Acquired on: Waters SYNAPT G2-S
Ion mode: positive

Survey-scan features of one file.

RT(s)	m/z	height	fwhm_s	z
351	1107.251	8.4e3	8	-
351	1096.602	8.2e3	6	-
351	1045.850	7.0e3	11	-
351	1176.203	6.8e3	12	-
352	1101.366	9.9e4	11	-
352	1040.236	8.6e4	8	-
352	1170.140	8.6e4	11	-
352	1101.309	8.3e4	8	1
352	1101.250	7.6e4	7	-
352	985.540	5.9e4	7	-
352	985.646	5.4e4	8	-
352	1101.071	4.7e4	11	-
352	985.434	4.3e4	7	-
352	985.382	3.0e4	8	-
352	1100.190	1.9e4	8	-
352	1176.453	1.4e4	12	-
352	1168.632	1.3e4	6	-
352	891.869	1.2e4	6	-
352	984.432	1.0e4	8	-
352	1037.349	8.9e3	8	3
352	1176.391	8.4e3	12	-
352	984.225	7.8e3	5	-
352	1107.309	7.8e3	9	-
352	1107.132	7.3e3	12	-
352	1045.625	6.9e3	9	3
353	1170.265	1.2e5	12	-
353	1101.426	1.0e5	11	-
353	1101.544	1.0e5	11	-
353	1101.487	1.0e5	11	-
353	1040.292	9.4e4	7	-
353	1170.202	8.7e4	11	-
353	1170.328	8.6e4	11	1
353	985.593	6.0e4	7	-
353	985.698	5.8e4	7	-
353	1101.191	5.6e4	8	-
353	985.751	5.5e4	10	-
353	1039.346	5.0e4	8	-
353	1100.366	4.5e4	8	-
353	1039.291	4.2e4	8	3
353	1100.308	4.0e4	8	-
